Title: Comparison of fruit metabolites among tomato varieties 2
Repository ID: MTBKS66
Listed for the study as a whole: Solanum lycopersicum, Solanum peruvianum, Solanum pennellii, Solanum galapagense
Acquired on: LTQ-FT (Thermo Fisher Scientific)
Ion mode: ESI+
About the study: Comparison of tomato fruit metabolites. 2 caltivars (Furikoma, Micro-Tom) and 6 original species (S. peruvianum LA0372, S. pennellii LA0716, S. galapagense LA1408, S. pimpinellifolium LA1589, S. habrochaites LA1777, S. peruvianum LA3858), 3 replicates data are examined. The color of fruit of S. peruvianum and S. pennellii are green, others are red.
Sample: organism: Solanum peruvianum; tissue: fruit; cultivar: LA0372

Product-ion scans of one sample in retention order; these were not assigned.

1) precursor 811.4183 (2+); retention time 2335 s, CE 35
#m/z,intensidad
736.954,1.00
680.574,0.38
788.540,0.17
1165.477,0.16
679.882,0.11
722.939,0.11
666.263,0.09
1164.448,0.06
1222.525,0.06
794.038,0.06
1066.527,0.05
802.192,0.04
1166.427,0.04
793.284,0.03

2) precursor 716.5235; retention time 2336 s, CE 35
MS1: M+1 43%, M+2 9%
#m/z,intensidad
575.440,1.00

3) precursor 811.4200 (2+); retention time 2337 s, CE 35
#m/z,intensidad
736.916,1.00
680.212,0.45
788.525,0.21
1165.496,0.16
722.939,0.15
666.170,0.13
680.976,0.10
1164.589,0.08
793.719,0.08
1066.444,0.08
1222.557,0.07
1166.515,0.06
737.931,0.05
995.421,0.04

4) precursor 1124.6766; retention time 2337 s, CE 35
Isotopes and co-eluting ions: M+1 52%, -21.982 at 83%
#m/z,intensidad
1066.583,1.00
1065.728,0.29
1106.661,0.23
995.575,0.07
1105.794,0.06
1067.660,0.03
1096.693,0.03
1038.621,0.03
994.741,0.02
1095.764,0.02
864.527,0.02
863.621,0.01
1062.196,0.01
899.530,0.01

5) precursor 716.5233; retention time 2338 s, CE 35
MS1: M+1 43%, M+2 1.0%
#m/z,intensidad
575.431,1.00

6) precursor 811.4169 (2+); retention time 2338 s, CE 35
#m/z,intensidad
736.938,1.00
680.263,0.38
788.526,0.16
1165.571,0.15
680.978,0.12
666.492,0.12
722.819,0.09
793.658,0.09
1164.539,0.07
1222.472,0.06
1066.469,0.06
727.994,0.05
1166.614,0.05
737.934,0.04

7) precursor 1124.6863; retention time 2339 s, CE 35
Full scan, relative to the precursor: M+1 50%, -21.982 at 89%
#m/z,intensidad
1066.535,1.00
1106.625,0.21
995.558,0.06
1067.632,0.05
1038.536,0.04
1096.696,0.04
1062.748,0.02
949.477,0.01
994.580,0.01
1105.988,0.01
864.422,0.01
1107.713,0.01

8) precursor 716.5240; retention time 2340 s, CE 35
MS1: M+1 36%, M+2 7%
#m/z,intensidad
575.405,1.00

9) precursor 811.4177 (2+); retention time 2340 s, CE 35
#m/z,intensidad
736.975,1.00
680.235,0.46
788.410,0.17
1165.529,0.15
680.985,0.13
736.318,0.11
722.780,0.11
666.234,0.09
1164.637,0.08
794.031,0.08
1222.567,0.08
728.028,0.07
1066.527,0.07
789.075,0.06

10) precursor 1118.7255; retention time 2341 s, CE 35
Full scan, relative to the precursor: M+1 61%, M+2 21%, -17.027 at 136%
#m/z,intensidad
373.386,1.00
682.285,0.99
813.078,0.63
1100.363,0.57
862.533,0.49
485.415,0.43
487.354,0.42
907.996,0.36
1083.148,0.27
866.331,0.16
985.816,0.12

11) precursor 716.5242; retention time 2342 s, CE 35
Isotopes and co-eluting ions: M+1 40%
#m/z,intensidad
575.393,1.00

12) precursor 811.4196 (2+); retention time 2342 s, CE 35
#m/z,intensidad
736.746,1.00
680.229,0.52
737.478,0.31
788.452,0.26
1165.538,0.17
680.959,0.16
666.588,0.13
722.809,0.12
793.677,0.10
1164.541,0.08
1066.448,0.08
1222.506,0.07
723.498,0.06
1166.534,0.05

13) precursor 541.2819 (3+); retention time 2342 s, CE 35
#m/z,intensidad
736.490,1.00
491.297,0.11
509.679,0.08
679.999,0.06
525.583,0.06
497.951,0.03
737.380,0.03
482.117,0.02
582.602,0.02
524.672,0.01
456.278,0.01
404.908,0.01
583.340,0.01
626.347,0.01

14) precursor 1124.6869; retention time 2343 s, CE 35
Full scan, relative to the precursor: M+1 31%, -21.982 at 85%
#m/z,intensidad
1066.662,1.00
1065.871,0.48
1106.640,0.29
1105.826,0.10
995.583,0.07
1038.611,0.05
1067.789,0.04
1096.628,0.04
994.485,0.03
864.488,0.02
1062.638,0.02
863.505,0.02
899.531,0.01
1095.802,0.01

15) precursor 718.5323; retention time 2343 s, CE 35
#m/z,intensidad
577.404,1.00
576.653,0.22
575.423,0.10

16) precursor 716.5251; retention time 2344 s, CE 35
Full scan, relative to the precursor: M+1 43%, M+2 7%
#m/z,intensidad
575.439,1.00

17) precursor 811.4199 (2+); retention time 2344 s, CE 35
#m/z,intensidad
736.758,1.00
680.231,0.41
737.490,0.34
680.932,0.24
722.876,0.19
1165.580,0.18
666.216,0.16
788.290,0.15
789.044,0.13
793.556,0.12
1066.471,0.10
1164.460,0.10
1222.462,0.07
728.064,0.05

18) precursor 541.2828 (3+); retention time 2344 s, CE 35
#m/z,intensidad
736.499,1.00
491.385,0.11
509.725,0.09
525.519,0.07
680.109,0.04
497.783,0.04
582.882,0.02
737.437,0.02
626.244,0.02
482.134,0.02
456.232,0.02
808.382,0.01

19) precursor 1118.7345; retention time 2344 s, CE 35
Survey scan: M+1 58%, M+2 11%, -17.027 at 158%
#m/z,intensidad
682.604,1.00
716.534,0.73
1073.153,0.58
1091.139,0.51
1100.655,0.30
429.502,0.28
777.628,0.24
560.281,0.24
908.585,0.21
932.499,0.17
500.460,0.15

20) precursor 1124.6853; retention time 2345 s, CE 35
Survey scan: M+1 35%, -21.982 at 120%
#m/z,intensidad
1066.644,1.00
1106.624,0.25
1065.830,0.22
995.755,0.06
1105.971,0.04
1067.676,0.03
1038.658,0.03
994.900,0.03
1096.717,0.03
864.585,0.02
899.273,0.02
1037.979,0.02
1062.763,0.01
1096.090,0.01

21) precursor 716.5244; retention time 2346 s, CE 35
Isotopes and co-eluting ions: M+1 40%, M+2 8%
#m/z,intensidad
575.434,1.00

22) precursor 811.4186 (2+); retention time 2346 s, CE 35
#m/z,intensidad
736.769,1.00
680.213,0.46
737.488,0.31
1165.588,0.20
788.512,0.20
680.989,0.18
666.172,0.12
722.764,0.12
793.593,0.09
1066.406,0.09
1222.560,0.08
1166.613,0.07
1164.569,0.07
728.116,0.06

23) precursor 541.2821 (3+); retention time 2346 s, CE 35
#m/z,intensidad
736.508,1.00
491.335,0.13
509.681,0.11
525.690,0.06
680.056,0.04
737.405,0.04
497.767,0.03
582.807,0.02
482.135,0.02
626.217,0.02
498.417,0.01

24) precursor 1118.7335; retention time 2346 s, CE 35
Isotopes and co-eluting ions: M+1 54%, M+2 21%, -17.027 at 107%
#m/z,intensidad
682.378,1.00
486.280,0.88
1091.770,0.87
904.654,0.56
446.174,0.49
680.055,0.47
1015.853,0.45
600.483,0.37
939.146,0.33
1028.463,0.29
876.320,0.28
496.421,0.26
761.581,0.25
623.778,0.23

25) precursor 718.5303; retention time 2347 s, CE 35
#m/z,intensidad
577.489,1.00
576.694,0.18
575.446,0.09

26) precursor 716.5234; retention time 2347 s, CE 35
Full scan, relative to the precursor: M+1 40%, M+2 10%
#m/z,intensidad
575.459,1.00

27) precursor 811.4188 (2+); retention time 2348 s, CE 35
#m/z,intensidad
736.764,1.00
680.405,0.61
737.505,0.29
788.345,0.18
1165.547,0.17
666.493,0.15
722.817,0.12
789.079,0.10
1066.375,0.10
793.563,0.10
1222.569,0.10
728.007,0.08
1164.540,0.08
1166.545,0.06

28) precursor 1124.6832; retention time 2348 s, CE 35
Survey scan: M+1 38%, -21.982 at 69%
#m/z,intensidad
1066.600,1.00
1065.637,0.40
1106.623,0.22
1105.766,0.11
995.683,0.06
994.786,0.04
1096.656,0.04
1038.637,0.03
1067.571,0.02
1062.696,0.02
864.622,0.02
1037.810,0.01
863.612,0.01
949.606,0.01

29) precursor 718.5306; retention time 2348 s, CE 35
#m/z,intensidad
577.309,1.00
575.409,0.07

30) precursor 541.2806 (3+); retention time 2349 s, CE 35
#m/z,intensidad
736.555,1.00
491.403,0.13
509.688,0.09
525.456,0.06
680.109,0.05
497.687,0.03
737.450,0.03
582.657,0.02
481.927,0.02
456.228,0.02
526.069,0.01
626.303,0.01

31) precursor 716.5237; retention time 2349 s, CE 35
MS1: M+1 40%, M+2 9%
#m/z,intensidad
575.415,1.00

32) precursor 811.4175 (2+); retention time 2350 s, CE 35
#m/z,intensidad
736.771,1.00
680.248,0.52
737.490,0.39
788.536,0.29
1165.547,0.18
681.070,0.14
666.218,0.14
722.804,0.11
793.674,0.10
1164.503,0.09
1066.496,0.08
1222.574,0.07
1166.549,0.06
723.516,0.05

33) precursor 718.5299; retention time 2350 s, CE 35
#m/z,intensidad
577.409,1.00
576.536,0.21
575.420,0.10
578.040,0.01

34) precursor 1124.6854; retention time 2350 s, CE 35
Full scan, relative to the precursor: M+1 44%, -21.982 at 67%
#m/z,intensidad
1066.536,1.00
1106.595,0.25
995.611,0.07
1067.564,0.04
1096.711,0.03
1038.658,0.03
864.561,0.02
899.558,0.02
1062.612,0.02
994.635,0.01
1107.527,0.01

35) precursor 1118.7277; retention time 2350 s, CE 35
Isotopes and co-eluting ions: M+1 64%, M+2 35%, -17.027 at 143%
#m/z,intensidad
609.431,1.00
762.526,0.99
1060.650,0.82
561.415,0.68
682.142,0.30
760.617,0.27
1012.758,0.23
664.199,0.23
534.368,0.17

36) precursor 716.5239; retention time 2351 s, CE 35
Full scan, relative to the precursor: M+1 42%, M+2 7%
#m/z,intensidad
575.411,1.00

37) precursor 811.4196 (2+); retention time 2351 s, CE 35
#m/z,intensidad
736.772,1.00
680.243,0.52
737.471,0.31
1165.486,0.19
788.351,0.15
680.974,0.14
722.810,0.14
666.199,0.12
1164.547,0.08
794.018,0.08
788.974,0.07
1222.615,0.07
1166.430,0.06
1066.478,0.06

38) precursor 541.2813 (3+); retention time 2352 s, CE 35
#m/z,intensidad
736.511,1.00
491.369,0.13
509.687,0.09
525.612,0.05
497.869,0.04
679.846,0.04
737.365,0.03
582.673,0.02
456.314,0.02
680.472,0.02
626.287,0.02
728.007,0.01
529.274,0.01

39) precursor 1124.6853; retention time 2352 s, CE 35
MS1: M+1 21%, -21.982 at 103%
#m/z,intensidad
1066.638,1.00
1106.496,0.30
1065.831,0.27
995.622,0.06
1096.593,0.04
1038.657,0.03
994.787,0.02
864.542,0.02
1067.729,0.02
1062.521,0.01
899.509,0.01
1037.839,0.01
1095.702,0.01

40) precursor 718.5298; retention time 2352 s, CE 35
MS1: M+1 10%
#m/z,intensidad
577.480,1.00
576.718,0.21
575.444,0.13

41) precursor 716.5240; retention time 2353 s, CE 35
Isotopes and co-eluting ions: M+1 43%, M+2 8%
#m/z,intensidad
575.410,1.00

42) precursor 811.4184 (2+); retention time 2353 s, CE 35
#m/z,intensidad
736.829,1.00
680.247,0.43
737.613,0.26
788.527,0.22
1165.538,0.19
666.424,0.14
680.958,0.14
723.257,0.13
1164.564,0.09
793.720,0.09
1066.489,0.08
1222.587,0.08
1166.530,0.07
728.001,0.05

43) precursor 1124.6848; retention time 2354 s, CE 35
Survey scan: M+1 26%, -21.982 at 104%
#m/z,intensidad
1066.575,1.00
1065.603,0.79
1106.596,0.26
1105.615,0.16
995.520,0.06
994.569,0.06
1096.549,0.05
1038.629,0.03
1095.577,0.03
1067.681,0.03
1037.605,0.03
864.594,0.02
899.660,0.02
863.410,0.02

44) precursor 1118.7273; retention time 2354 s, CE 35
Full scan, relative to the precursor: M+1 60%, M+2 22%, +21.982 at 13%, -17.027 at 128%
#m/z,intensidad
663.933,1.00
1052.021,0.90
773.558,0.69
987.541,0.46
664.782,0.45
667.341,0.27
860.044,0.23
1100.558,0.18

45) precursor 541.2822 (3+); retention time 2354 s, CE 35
#m/z,intensidad
736.515,1.00
491.358,0.14
509.755,0.10
680.005,0.05
525.831,0.04
737.363,0.04
525.216,0.03
497.963,0.03
582.778,0.02
456.237,0.01
808.189,0.01
626.316,0.01
1065.542,0.01
404.839,0.01

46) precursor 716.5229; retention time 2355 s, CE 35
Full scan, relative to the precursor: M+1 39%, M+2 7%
#m/z,intensidad
575.457,1.00

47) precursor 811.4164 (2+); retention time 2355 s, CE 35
#m/z,intensidad
736.981,1.00
680.237,0.43
788.576,0.24
1165.560,0.15
666.534,0.15
680.970,0.14
736.322,0.13
722.787,0.12
1164.631,0.09
1222.539,0.07
794.060,0.07
1166.529,0.06
1066.388,0.06
723.432,0.06

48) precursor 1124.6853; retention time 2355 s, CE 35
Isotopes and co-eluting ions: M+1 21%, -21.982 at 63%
#m/z,intensidad
1066.563,1.00
1065.582,0.25
1106.641,0.22
1105.816,0.07
995.537,0.07
1096.615,0.04
1038.656,0.03
994.532,0.03
1067.724,0.02
864.543,0.02
1062.623,0.01
899.589,0.01
949.577,0.01

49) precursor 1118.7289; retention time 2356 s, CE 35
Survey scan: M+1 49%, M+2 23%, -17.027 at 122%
#m/z,intensidad
956.004,1.00
609.226,0.84
726.979,0.24

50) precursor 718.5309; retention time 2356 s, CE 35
#m/z,intensidad
577.598,1.00
576.928,0.59
575.460,0.14

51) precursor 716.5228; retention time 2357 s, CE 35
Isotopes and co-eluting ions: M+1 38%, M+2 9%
#m/z,intensidad
575.531,1.00

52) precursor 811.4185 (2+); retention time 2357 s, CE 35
#m/z,intensidad
736.946,1.00
680.508,0.39
723.026,0.15
1165.540,0.14
788.384,0.11
679.895,0.10
666.262,0.09
789.092,0.08
793.556,0.08
1164.476,0.07
1222.429,0.06
1066.514,0.05
667.117,0.04
995.462,0.04

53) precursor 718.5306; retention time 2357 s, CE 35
#m/z,intensidad
577.615,1.00
576.945,0.45
575.475,0.14
556.540,0.01

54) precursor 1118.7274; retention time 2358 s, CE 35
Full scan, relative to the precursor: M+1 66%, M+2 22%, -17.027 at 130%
#m/z,intensidad
684.524,1.00
610.435,0.66
760.986,0.49
1060.641,0.34
682.378,0.31
963.877,0.29
919.299,0.26
1100.908,0.22
795.254,0.22
486.918,0.22

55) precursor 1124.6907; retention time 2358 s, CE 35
#m/z,intensidad
1066.600,1.00
1065.629,0.74
1106.628,0.26
1105.609,0.16
995.646,0.07
994.563,0.06
1038.672,0.04
1096.596,0.03
1067.676,0.03
1095.588,0.03
1037.586,0.02
864.548,0.02
863.485,0.02
949.569,0.02

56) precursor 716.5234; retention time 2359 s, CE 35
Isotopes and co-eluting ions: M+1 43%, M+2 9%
#m/z,intensidad
575.415,1.00

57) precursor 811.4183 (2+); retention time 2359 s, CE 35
#m/z,intensidad
736.938,1.00
680.245,0.35
788.511,0.16
1165.470,0.14
666.270,0.13
680.873,0.10
723.093,0.10
793.802,0.06
1164.514,0.06
1166.487,0.06
1066.543,0.06
728.023,0.05
1222.533,0.04
738.057,0.04

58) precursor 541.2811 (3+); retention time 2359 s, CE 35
#m/z,intensidad
736.238,1.00
736.873,0.56
491.332,0.21
509.680,0.14
525.623,0.10
679.981,0.07
340.318,0.06
497.927,0.05
582.865,0.04
481.981,0.02
456.214,0.02
626.351,0.02
727.989,0.02
483.949,0.01

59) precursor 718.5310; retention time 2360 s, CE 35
#m/z,intensidad
577.457,1.00
576.561,0.15
575.508,0.09

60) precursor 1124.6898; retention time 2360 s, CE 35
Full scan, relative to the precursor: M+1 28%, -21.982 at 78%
#m/z,intensidad
1066.588,1.00
1106.508,0.29
1065.728,0.17
995.645,0.06
1096.548,0.04
1067.534,0.03
1038.651,0.03
1062.625,0.02
864.530,0.02
994.618,0.02
899.656,0.01
949.747,0.01
863.443,0.01
898.858,0.01

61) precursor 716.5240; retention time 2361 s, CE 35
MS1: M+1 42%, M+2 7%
#m/z,intensidad
575.407,1.00

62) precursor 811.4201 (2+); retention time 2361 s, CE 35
#m/z,intensidad
736.742,1.00
680.249,0.53
737.486,0.34
788.620,0.23
680.956,0.20
1165.525,0.20
723.056,0.17
666.282,0.15
1164.632,0.08
794.012,0.08
793.401,0.07
1222.579,0.07
1166.565,0.07
1066.512,0.06

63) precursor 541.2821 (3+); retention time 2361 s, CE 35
#m/z,intensidad
736.580,1.00
491.383,0.11
509.685,0.10
525.471,0.05
680.113,0.04
497.626,0.04
340.390,0.04
482.210,0.02
404.765,0.02
582.693,0.01
626.316,0.01
456.200,0.01
498.312,0.01

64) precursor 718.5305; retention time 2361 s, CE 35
#m/z,intensidad
577.456,1.00
576.650,0.23
575.505,0.10

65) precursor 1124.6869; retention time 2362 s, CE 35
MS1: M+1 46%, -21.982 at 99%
#m/z,intensidad
1066.614,1.00
1065.585,0.60
1106.600,0.26
1105.631,0.14
995.599,0.07
994.570,0.05
1038.639,0.05
1096.592,0.04
1067.674,0.04
864.454,0.03
1095.553,0.02
1037.611,0.02
899.571,0.02
863.385,0.02

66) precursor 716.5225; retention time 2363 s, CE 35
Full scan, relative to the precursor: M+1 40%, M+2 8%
#m/z,intensidad
575.414,1.00

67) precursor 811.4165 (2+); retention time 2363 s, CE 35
#m/z,intensidad
736.927,1.00
680.389,0.49
1165.519,0.16
788.267,0.15
722.956,0.14
666.225,0.12
793.678,0.08
1164.652,0.08
737.894,0.07
788.947,0.07
1222.516,0.05
1066.479,0.04
1065.432,0.03
1166.411,0.03

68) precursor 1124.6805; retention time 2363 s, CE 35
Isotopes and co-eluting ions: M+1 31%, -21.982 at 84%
#m/z,intensidad
1066.664,1.00
1106.567,0.26
1065.892,0.15
995.622,0.08
1038.665,0.04
1067.727,0.04
1096.643,0.03
864.249,0.03
994.670,0.02
899.533,0.02
1062.551,0.01
1105.558,0.01
1095.971,0.01

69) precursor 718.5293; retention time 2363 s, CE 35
#m/z,intensidad
577.500,1.00
576.581,0.21
575.419,0.09

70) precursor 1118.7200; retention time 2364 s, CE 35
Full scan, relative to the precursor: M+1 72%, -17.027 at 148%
#m/z,intensidad
732.000,1.00
821.939,0.80
990.405,0.73
837.755,0.67
743.250,0.65
729.131,0.64
748.628,0.63
1100.616,0.55
442.941,0.49
779.168,0.36
486.480,0.31
1070.018,0.18

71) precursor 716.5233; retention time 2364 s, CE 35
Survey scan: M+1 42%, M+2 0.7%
#m/z,intensidad
575.409,1.00

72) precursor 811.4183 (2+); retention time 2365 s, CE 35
#m/z,intensidad
736.922,1.00
680.231,0.39
788.758,0.19
1165.560,0.15
722.966,0.13
680.967,0.11
666.223,0.10
794.103,0.07
1164.487,0.07
1066.384,0.06
1222.475,0.06
728.182,0.05
738.005,0.04
1166.627,0.04

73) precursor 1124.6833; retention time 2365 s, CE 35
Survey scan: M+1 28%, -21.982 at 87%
#m/z,intensidad
1066.477,1.00
1106.546,0.24
995.597,0.07
1038.572,0.04
1096.547,0.03
1067.594,0.03
864.488,0.02
899.612,0.01
994.483,0.01
949.771,0.01

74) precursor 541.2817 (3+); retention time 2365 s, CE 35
#m/z,intensidad
736.531,1.00
491.314,0.13
509.738,0.10
525.589,0.05
680.084,0.04
497.709,0.03
737.509,0.02
340.352,0.02
582.909,0.02
626.266,0.02
728.064,0.01
456.229,0.01
808.347,0.01
498.367,0.01

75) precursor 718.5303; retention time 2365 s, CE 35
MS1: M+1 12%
#m/z,intensidad
577.587,1.00
576.760,0.33
575.474,0.12

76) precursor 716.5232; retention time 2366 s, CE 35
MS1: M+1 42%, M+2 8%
#m/z,intensidad
575.446,1.00

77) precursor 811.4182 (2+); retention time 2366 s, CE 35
#m/z,intensidad
736.783,1.00
680.262,0.46
737.482,0.35
788.488,0.27
1165.500,0.21
666.409,0.15
722.814,0.12
680.878,0.12
793.722,0.10
1222.539,0.10
1066.537,0.08
1164.434,0.07
1166.585,0.06
723.677,0.06

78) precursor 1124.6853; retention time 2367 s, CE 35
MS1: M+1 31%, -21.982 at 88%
#m/z,intensidad
1066.637,1.00
1065.771,0.43
1106.593,0.23
1105.816,0.10
995.606,0.08
1038.665,0.04
1067.712,0.04
1096.628,0.04
994.656,0.02
1062.698,0.02
864.483,0.02
899.458,0.02
1107.568,0.01
1095.546,0.01

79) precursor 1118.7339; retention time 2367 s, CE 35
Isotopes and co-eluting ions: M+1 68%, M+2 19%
#m/z,intensidad
999.390,1.00
968.640,0.68
607.291,0.61
666.980,0.54
438.433,0.53
795.529,0.45
1060.305,0.30
1075.097,0.26
502.394,0.20
908.656,0.14
765.802,0.11
609.499,0.09

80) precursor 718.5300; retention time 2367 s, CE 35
#m/z,intensidad
577.460,1.00
576.693,0.25
575.495,0.10

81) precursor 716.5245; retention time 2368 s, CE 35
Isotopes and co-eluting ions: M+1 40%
#m/z,intensidad
575.421,1.00

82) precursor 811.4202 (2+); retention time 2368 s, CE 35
#m/z,intensidad
736.771,1.00
680.258,0.59
737.489,0.32
1165.563,0.19
788.315,0.17
666.181,0.17
723.004,0.17
681.077,0.14
793.647,0.13
1222.481,0.11
789.035,0.10
1164.501,0.09
1066.517,0.07
1166.615,0.06

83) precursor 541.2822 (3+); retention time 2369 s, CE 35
#m/z,intensidad
736.512,1.00
491.363,0.11
509.694,0.09
525.362,0.05
497.886,0.04
679.756,0.03
737.456,0.02
680.421,0.02
526.013,0.02
482.166,0.02
582.975,0.02
626.322,0.01
404.776,0.01
456.201,0.01

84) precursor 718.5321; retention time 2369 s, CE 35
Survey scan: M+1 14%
#m/z,intensidad
577.476,1.00
576.653,0.24
575.509,0.09

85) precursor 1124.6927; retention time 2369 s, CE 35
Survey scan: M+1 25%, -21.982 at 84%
#m/z,intensidad
1066.614,1.00
1106.500,0.28
1065.753,0.14
995.551,0.06
1067.549,0.04
1038.702,0.04
1096.638,0.03
1062.710,0.02
899.400,0.02
864.471,0.01
994.662,0.01
949.646,0.01
863.439,0.01

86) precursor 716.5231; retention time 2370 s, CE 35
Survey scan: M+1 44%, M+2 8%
#m/z,intensidad
575.448,1.00

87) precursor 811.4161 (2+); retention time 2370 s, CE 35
#m/z,intensidad
736.789,1.00
680.376,0.65
737.413,0.36
788.566,0.24
1165.572,0.22
666.222,0.19
723.067,0.17
1222.600,0.12
728.310,0.12
793.524,0.10
1164.593,0.09
1066.478,0.07
738.026,0.06
1065.579,0.06

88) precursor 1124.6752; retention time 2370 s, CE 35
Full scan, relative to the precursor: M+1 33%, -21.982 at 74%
#m/z,intensidad
1066.606,1.00
1106.630,0.27
1065.701,0.16
995.544,0.07
1067.573,0.05
1038.602,0.03
1105.848,0.03
1096.765,0.03
864.490,0.02
1062.712,0.01
994.610,0.01
863.502,0.01
899.553,0.01

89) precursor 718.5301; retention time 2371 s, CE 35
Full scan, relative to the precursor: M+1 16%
#m/z,intensidad
577.475,1.00
576.700,0.20
575.434,0.12

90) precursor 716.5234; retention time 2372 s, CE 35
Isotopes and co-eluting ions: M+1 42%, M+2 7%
#m/z,intensidad
575.441,1.00

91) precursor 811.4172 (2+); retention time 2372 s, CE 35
#m/z,intensidad
736.944,1.00
680.240,0.48
788.542,0.22
666.286,0.17
1165.516,0.16
681.001,0.15
722.819,0.12
736.299,0.10
793.650,0.08
737.929,0.07
1222.557,0.07
1164.549,0.07
1066.427,0.06
1166.568,0.06
